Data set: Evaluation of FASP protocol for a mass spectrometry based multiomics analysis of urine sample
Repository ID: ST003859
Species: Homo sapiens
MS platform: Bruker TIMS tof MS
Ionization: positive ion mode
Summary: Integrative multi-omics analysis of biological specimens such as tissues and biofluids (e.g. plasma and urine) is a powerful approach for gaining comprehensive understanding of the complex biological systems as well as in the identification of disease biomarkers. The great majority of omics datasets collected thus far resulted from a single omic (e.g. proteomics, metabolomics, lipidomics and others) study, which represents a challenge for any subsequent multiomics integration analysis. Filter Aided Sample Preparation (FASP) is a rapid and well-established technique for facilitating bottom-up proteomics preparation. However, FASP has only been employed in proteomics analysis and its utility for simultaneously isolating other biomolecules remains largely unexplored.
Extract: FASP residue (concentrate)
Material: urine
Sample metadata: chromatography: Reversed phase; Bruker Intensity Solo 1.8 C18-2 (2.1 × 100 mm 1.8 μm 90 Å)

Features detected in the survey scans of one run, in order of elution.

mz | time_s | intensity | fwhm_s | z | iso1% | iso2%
522.5931 | 1057 | 6.4e3 | 15 | 1 | 39 | -
794.5578 | 1058 | 3.4e3 | 34 | - | - | -
793.0459 | 1058 | 3.1e3 | 55 | - | - | -
810.5917 | 1058 | 8.8e3 | 129 | - | - | -
833.5786 | 1059 | 2.7e3 | 67 | - | - | -
482.4013 | 1061 | 3.0e3 | 16 | - | - | -
793.5506 | 1061 | 4.1e3 | 34 | - | - | -
807.5633 | 1062 | 6.8e3 | 74 | - | - | -
400.3084 | 1063 | 4.5e3 | 19 | - | - | -
311.2534 | 1064 | 4.8e3 | 16 | - | - | -
794.0534 | 1066 | 3.3e3 | 53 | - | - | -
294.2768 | 1066 | 3.0e3 | 11 | - | - | -
675.5380 | 1070 | 2.4e3 | 36 | - | - | -
782.0534 | 1074 | 3.6e3 | 61 | - | - | -
278.2435 | 1074 | 2.5e3 | 3 | 1 | 16 | -
795.5649 | 1074 | 2.4e3 | 58 | - | - | -
247.2401 | 1083 | 5.8e3 | 10 | 1 | 21 | -
781.0461 | 1086 | 2.6e3 | 33 | - | - | -
479.3098 | 1088 | 2.7e3 | 7 | - | - | -
718.5403 | 1088 | 2.1e3 | 31 | - | - | -
265.2505 | 1088 | 1.1e4 | 11 | 1 | 22 | -
666.6340 | 1088 | 4.9e3 | 16 | 1 | 51 | -
719.5499 | 1088 | 2.6e3 | 43 | - | - | -
717.5369 | 1089 | 3.7e3 | 32 | - | - | -
561.1259 | 1090 | 4.2e3 | 7 | 1 | 35 | 21
371.0982 | 1091 | 4.5e3 | 7 | 1 | 30 | 19
721.5676 | 1091 | 2.5e3 | 41 | - | - | -
559.1269 | 1092 | 1.2e4 | 7 | 1 | 47 | -
575.1007 | 1092 | 4.2e3 | 7 | 1 | 48 | 41
633.4498 | 1092 | 2.5e3 | 19 | 1 | 40 | -
353.2636 | 1096 | 3.6e3 | 11 | - | - | -
589.4240 | 1096 | 4.3e3 | 20 | 1 | 42 | 19
540.4427 | 1097 | 2.4e3 | 18 | - | - | -
550.6243 | 1098 | 4.5e3 | 24 | - | - | -
399.2078 | 1098 | 4.0e3 | 7 | 1 | 32 | 14
496.4170 | 1098 | 2.6e3 | 20 | - | - | -
687.5600 | 1098 | 2.2e3 | 41 | - | - | -
545.3981 | 1099 | 6.1e3 | 22 | - | - | -
501.3722 | 1100 | 1.1e4 | 18 | 1 | 30 | -
458.3491 | 1100 | 4.0e3 | 18 | - | - | -
480.3598 | 1102 | 2.1e3 | 50 | - | - | -
595.4287 | 1103 | 2.6e3 | 28 | - | - | -
369.2946 | 1103 | 9.7e3 | 25 | - | - | -
325.2686 | 1105 | 2.9e3 | 22 | 1 | 31 | -
370.2971 | 1106 | 2.4e3 | 21 | - | - | -
424.3934 | 1109 | 5.3e3 | 35 | - | - | -
274.2719 | 1109 | 4.6e3 | 49 | 1 | 27 | -
369.3484 | 1112 | 3.7e3 | 39 | - | - | -
367.3331 | 1114 | 2.8e3 | 19 | - | - | -
46.0649 | 1115 | 3.1e3 | 24 | - | - | -
406.2493 | 1119 | 1.2e4 | 6 | 1 | 27 | 7
487.4613 | 1121 | 2.6e3 | 24 | - | - | -
539.2934 | 1125 | 2.2e3 | 7 | 1 | 42 | -
546.3967 | 1125 | 2.8e3 | 9 | 1 | 33 | 11
455.1240 | 1126 | 3.3e3 | 7 | - | - | -
393.2031 | 1126 | 3.3e3 | 8 | 1 | 23 | -
415.1846 | 1127 | 8.4e3 | 7 | 1 | 28 | 18
172.1140 | 1127 | 4.9e3 | 7 | 1 | 12 | -
457.1215 | 1127 | 2.1e3 | 7 | 1 | 32 | -
338.3387 | 1128 | 9.0e3 | 13 | 1 | 25 | -
384.3439 | 1128 | 2.7e3 | 11 | 1 | 28 | -
371.0977 | 1139 | 2.7e3 | 7 | - | - | -
628.1891 | 1141 | 3.6e3 | 7 | 1 | 50 | 40
656.2202 | 1141 | 3.2e3 | 8 | 1 | 62 | 53
649.1178 | 1142 | 4.4e3 | 7 | 1 | 46 | 70
60.0440 | 1149 | 2.6e3 | 7 | - | - | -
284.2921 | 1153 | 1.0e4 | 13 | 1 | 26 | 3
449.3559 | 1165 | 4.4e3 | 16 | - | - | -
468.4153 | 1166 | 3.2e3 | 31 | - | - | -
284.2922 | 1184 | 2.9e3 | 13 | - | - | -
709.5077 | 1187 | 6.7e3 | 52 | 1 | 33 | 10
483.0287 | 1187 | 3.8e3 | 26 | 1 | 28 | -
765.5333 | 1190 | 5.2e3 | 51 | - | - | -
723.4790 | 1191 | 3.8e3 | 49 | - | - | -
664.4510 | 1191 | 3.5e3 | 39 | - | - | -
764.5298 | 1192 | 9.9e3 | 51 | - | - | -
855.1977 | 1193 | 2.8e3 | 18 | 1 | 74 | -
663.4476 | 1193 | 7.2e3 | 47 | - | - | -
748.5354 | 1194 | 2.1e3 | 45 | - | - | -
429.2360 | 1196 | 2.2e3 | 10 | - | - | -
414.2656 | 1198 | 1.0e4 | 10 | - | - | -
723.1353 | 1201 | 3.3e3 | 9 | 1 | 62 | 51
573.4227 | 1202 | 2.3e3 | 45 | 1 | 43 | -
393.2935 | 1203 | 9.1e3 | 9 | 1 | 24 | 6
447.3402 | 1204 | 2.6e3 | 40 | - | - | -
687.4355 | 1206 | 9.5e3 | 44 | - | - | -
413.1330 | 1206 | 3.0e3 | 57 | - | - | -
453.3294 | 1207 | 5.2e3 | 22 | - | - | -
463.2985 | 1211 | 6.5e3 | 107 | - | - | -
507.3243 | 1211 | 3.0e3 | 71 | - | - | -
701.4027 | 1216 | 2.7e3 | 42 | - | - | -
420.2762 | 1221 | 3.8e3 | 64 | - | - | -
217.1026 | 1226 | 3.8e3 | 66 | - | - | -
376.2503 | 1229 | 5.2e3 | 62 | - | - | -
304.2971 | 1229 | 2.7e3 | 157 | - | - | -
685.5463 | 1229 | 1.1e4 | 70 | - | - | -
305.1541 | 1230 | 3.1e3 | 48 | - | - | -
403.2415 | 1233 | 4.8e3 | 66 | - | - | -
245.0972 | 1234 | 2.6e3 | 61 | - | - | -
301.0723 | 1234 | 2.4e3 | 61 | - | - | -
331.2211 | 1235 | 3.5e3 | 58 | - | - | -
230.2457 | 1236 | 2.6e3 | 123 | - | - | -
686.5497 | 1237 | 5.5e3 | 82 | - | - | -
261.1284 | 1237 | 5.4e3 | 70 | - | - | -
447.2674 | 1237 | 2.9e3 | 66 | - | - | -
769.5873 | 1241 | 2.4e3 | 53 | - | - | -
441.2933 | 1245 | 4.4e3 | 27 | 1 | 35 | -
727.5555 | 1248 | 2.8e3 | 65 | - | - | -
360.3200 | 1248 | 1.1e4 | 12 | 1 | 28 | 5
321.3121 | 1248 | 2.2e3 | 12 | 1 | 30 | -
466.3876 | 1251 | 4.3e3 | 64 | - | - | -
725.5410 | 1256 | 2.6e3 | 46 | - | - | -
720.5525 | 1257 | 2.6e3 | 45 | - | - | -
289.1227 | 1257 | 2.8e3 | 13 | - | - | -
705.5634 | 1258 | 3.8e3 | 61 | - | - | -
717.5350 | 1260 | 7.1e3 | 28 | - | - | -
701.5406 | 1260 | 1.1e4 | 46 | 1 | 53 | -
265.9597 | 1260 | 2.2e3 | 29 | - | - | -
716.5233 | 1261 | 2.6e3 | 17 | - | - | -
784.1780 | 1262 | 2.2e3 | 10 | - | - | -
687.5598 | 1262 | 4.9e3 | 48 | - | - | -
719.5480 | 1263 | 4.5e3 | 57 | - | - | -
718.5389 | 1263 | 3.6e3 | 29 | - | - | -
781.1793 | 1264 | 7.4e3 | 10 | 1 | 71 | 55
715.5203 | 1264 | 4.7e3 | 18 | - | - | -
688.5646 | 1265 | 3.3e3 | 23 | - | - | -
806.5576 | 1266 | 1.0e4 | 3 | 1 | 42 | -
781.0448 | 1266 | 5.0e3 | 6 | 1 | 40 | -
796.5180 | 1266 | 4.9e3 | 3 | 1 | 49 | 30
916.5162 | 1266 | 3.8e3 | 2 | 1 | 51 | -
809.6431 | 1266 | 3.6e3 | 3 | 1 | 48 | -
832.5709 | 1266 | 3.4e3 | 3 | 1 | 43 | -
834.5873 | 1266 | 2.6e3 | 3 | 1 | 32 | 26
872.5288 | 1266 | 2.5e3 | 3 | 1 | 43 | -
874.5435 | 1266 | 2.3e3 | 2 | 1 | 54 | -
288.9185 | 1266 | 1.0e4 | 3 | - | - | -
804.5432 | 1266 | 8.8e3 | 3 | 1 | 55 | -
808.5736 | 1266 | 7.4e3 | 3 | 1 | 42 | -
835.6570 | 1266 | 5.6e3 | 3 | 1 | 48 | 26
306.8914 | 1266 | 5.0e3 | 2 | - | - | -
754.5281 | 1266 | 4.3e3 | 2 | 1 | 47 | -
442.8650 | 1266 | 4.3e3 | 2 | - | - | -
415.1483 | 1266 | 3.9e3 | 4 | 1 | 29 | -
413.1330 | 1266 | 3.7e3 | 2 | - | - | -
38.9628 | 1266 | 2.9e3 | 2 | - | - | -
822.5513 | 1266 | 2.2e3 | 4 | 1 | 46 | -
784.5752 | 1267 | 1.1e4 | 5 | 1 | 46 | -
810.5900 | 1267 | 4.9e3 | 4 | 1 | 38 | -
319.1917 | 1267 | 2.6e3 | 2 | - | - | -
812.6063 | 1267 | 2.1e3 | 4 | 1 | 34 | -
398.7578 | 1267 | 1.1e4 | 3 | 2 | 50 | -
813.6757 | 1267 | 8.3e3 | 5 | 1 | 58 | 20
786.5915 | 1267 | 7.4e3 | 5 | 1 | 55 | 28
732.5463 | 1267 | 4.8e3 | 4 | 1 | 43 | 18
787.6607 | 1267 | 4.4e3 | 5 | 1 | 54 | 22
337.1637 | 1267 | 4.3e3 | 3 | 1 | 25 | 49
675.5367 | 1267 | 3.6e3 | 3 | 1 | 35 | -
407.7457 | 1267 | 2.5e3 | 6 | 2 | 44 | -
335.1634 | 1267 | 2.5e3 | 9 | 1 | 34 | -
406.7439 | 1271 | 4.5e3 | 9 | - | - | -
407.2457 | 1274 | 2.4e3 | 10 | 1 | 20 | -
61.0392 | 1275 | 3.0e3 | 15 | - | - | -
55.9339 | 1276 | 4.2e3 | 12 | - | - | -
72.9365 | 1276 | 3.2e3 | 41 | - | - | -
485.3424 | 1280 | 2.1e3 | 69 | - | - | -
441.3167 | 1287 | 2.4e3 | 39 | - | - | -
397.2907 | 1287 | 2.5e3 | 69 | - | - | -
158.9722 | 1308 | 2.8e3 | 61 | - | - | -
220.0370 | 1308 | 2.8e3 | 75 | - | - | -
239.1466 | 1312 | 2.2e3 | 53 | - | - | -
218.0213 | 1312 | 2.8e3 | 43 | - | - | -
